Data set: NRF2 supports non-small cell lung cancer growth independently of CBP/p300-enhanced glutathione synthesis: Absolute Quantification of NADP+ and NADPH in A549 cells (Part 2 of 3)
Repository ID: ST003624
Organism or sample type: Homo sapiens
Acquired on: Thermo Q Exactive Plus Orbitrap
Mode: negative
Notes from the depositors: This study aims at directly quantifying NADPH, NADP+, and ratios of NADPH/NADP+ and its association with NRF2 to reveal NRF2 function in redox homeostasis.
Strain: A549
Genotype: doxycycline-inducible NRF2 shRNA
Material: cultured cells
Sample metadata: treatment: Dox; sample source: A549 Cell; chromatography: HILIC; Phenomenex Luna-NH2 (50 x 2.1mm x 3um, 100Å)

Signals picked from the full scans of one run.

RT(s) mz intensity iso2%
84 172.096 3.6e5 -
84 221.060 2.3e5 -
84 226.135 1.5e5 -
84 292.892 1.4e5 -
84 243.042 1.2e5 -
84 268.182 1.1e5 -
84 350.948 9.5e4 -
84 352.978 8.2e4 -
84 257.070 7.8e4 -
84 332.921 7.5e4 -
84 256.935 7.1e4 -
85 142.975 1.1e6 -
85 255.233 6.8e5 -
85 174.095 2.7e5 -
85 291.008 2.4e5 -
85 276.959 1.4e5 -
85 342.949 8.3e4 -
85 290.936 7.5e4 -
85 274.962 4.4e5 -
85 76.970 2.5e5 -
85 224.979 1.4e5 -
85 280.979 1.3e5 -
85 320.997 1.2e5 -
85 306.982 9.2e4 -
85 173.108 8.9e4 -
85 200.973 6.1e4 -
85 356.965 1.5e5 -
85 238.969 8.0e4 -
85 68.996 8.0e4 -
86 170.073 3.0e5 -
86 124.002 2.1e5 -
86 283.265 6.9e5 -
86 132.982 5.6e5 -
86 238.994 4.7e5 -
86 172.081 3.4e5 -
86 74.962 1.3e5 -
86 222.937 1.3e5 -
86 238.911 1.3e5 -
86 61.021 7.0e4 -
86 304.940 6.5e4 -
86 281.249 6.2e4 -
86 320.971 6.1e4 -
86 320.914 6.1e4 -
87 99.007 1.4e6 -
87 166.994 5.4e5 -
87 384.099 2.8e5 -
87 306.077 1.6e5 -
87 248.997 1.4e5 -
87 169.978 1.3e5 -
87 232.966 1.3e5 -
87 108.007 1.0e5 -
87 84.991 9.6e4 -
87 357.104 7.8e4 -
87 206.929 6.6e4 -
88 263.013 4.4e5 -
88 196.984 4.0e5 -
88 278.987 1.7e5 -
88 220.887 1.2e5 -
88 273.128 1.2e5 -
88 248.940 1.2e5 -
88 236.919 1.1e5 -
88 314.969 7.4e4 -
88 220.945 3.7e5 -
88 265.996 1.5e5 -
88 345.016 1.3e5 -
88 426.962 1.0e5 -
88 410.988 1.0e5 -
88 386.114 9.6e4 -
88 198.955 7.7e4 -
88 158.971 6.3e4 -
88 272.013 6.2e4 -
88 330.943 6.1e4 -
89 246.981 6.7e5 -
89 262.955 4.7e5 -
89 328.985 2.7e5 -
89 142.996 1.1e5 -
89 99.007 1.6e6 -
89 96.977 1.1e5 -
89 436.976 7.6e4 -
89 360.990 6.9e4 -
90 132.982 8.7e5 -
90 128.036 2.5e5 -
90 354.973 8.0e4 -
90 360.933 7.6e4 -
90 368.977 6.3e4 -
90 183.993 1.1e6 -
90 76.970 3.7e5 -
90 256.996 3.6e5 -
90 204.971 2.9e5 -
90 141.983 2.1e5 -
90 338.999 1.8e5 -
90 286.974 1.4e5 -
90 204.914 1.4e5 -
90 421.002 1.2e5 -
90 302.948 1.2e5 -
90 60.993 1.0e5 -
90 272.970 9.7e4 -
90 486.974 8.0e4 -
90 384.951 6.7e4 -
90 344.958 2.0e5 -
91 99.007 1.5e6 -
91 84.952 5.4e5 -
91 193.036 4.1e5 -
91 168.016 9.3e4 -
91 89.025 3.4e5 -
91 182.013 1.5e5 -
91 102.056 1.0e6 -
91 132.982 9.2e5 -
91 359.104 7.5e4 -
91 152.030 7.1e4 -
92 169.986 6.8e4 -
92 151.026 1.1e6 -
92 135.971 1.1e6 -
92 84.952 6.2e5 -
92 236.015 5.2e5 -
92 287.052 1.3e5 -
92 332.982 9.3e4 -
92 98.949 7.0e4 -
92 200.018 7.0e4 -
92 154.013 7.4e5 -
92 394.005 9.5e4 -
92 230.007 8.1e4 -
93 114.020 1.1e5 -
93 88.041 1.2e6 -
93 115.004 1.6e5 -
93 108.021 6.1e4 -
93 266.005 4.3e5 7
93 157.124 2.0e5 -
93 301.066 1.5e5 -
93 332.035 1.4e5 -
93 290.024 9.7e4 -
94 250.031 1.1e6 -
94 214.034 6.2e5 -
94 315.081 2.9e5 -
94 245.017 2.2e5 -
94 251.989 2.1e5 -
94 357.088 1.1e5 -
94 318.018 8.5e4 -
94 248.007 6.1e4 -
94 184.002 3.5e5 -
94 320.011 1.2e5 -
94 176.844 7.0e4 -
94 423.995 6.4e4 -
94 94.981 9.4e5 -
94 132.982 8.9e5 -
94 323.047 6.1e4 -
95 147.043 2.0e5 -
95 122.023 1.2e5 -
95 341.991 9.9e4 -
95 353.028 9.4e4 -
95 359.045 9.4e4 -
95 228.049 1.7e6 -
95 229.998 8.1e5 -
95 326.017 5.5e5 -
95 312.002 2.3e5 -
95 169.031 2.0e5 -
95 540.055 1.7e5 -
95 337.063 1.4e5 -
95 331.046 8.5e4 -
95 241.146 7.2e4 -
95 348.008 6.7e4 -
95 135.972 8.7e5 -
95 408.021 1.8e5 -
95 305.997 7.3e4 -
96 132.982 8.7e5 -
96 84.952 7.5e5 -
96 71.014 1.1e5 -
96 61.021 8.5e4 -
96 146.054 2.6e5 -
96 146.056 1.1e5 -
97 347.104 1.1e5 -
97 132.036 6.8e4 -
97 132.982 8.3e5 -
97 662.103 7.4e5 5
98 744.106 8.2e4 -
98 231.002 6.2e4 -
98 99.007 9.2e5 -
98 402.003 7.9e4 -
98 172.082 2.4e5 -
98 129.039 1.3e5 -
99 94.981 1.0e6 -
99 84.952 9.0e5 -
99 146.041 3.1e5 -
100 327.021 6.6e4 -
100 194.906 2.6e5 -
100 175.043 1.6e6 -
101 76.970 3.9e5 -
101 490.024 7.5e4 -
101 148.008 8.1e5 -
101 172.081 3.1e5 -
101 146.041 2.3e5 -
101 301.167 8.8e4 -
102 128.036 1.6e6 -
102 94.981 9.6e5 -
103 175.043 1.7e6 -
103 84.952 1.1e6 -
104 91.031 7.4e4 -
104 76.970 3.5e5 -
104 94.981 1.0e6 -
104 68.014 8.4e4 -
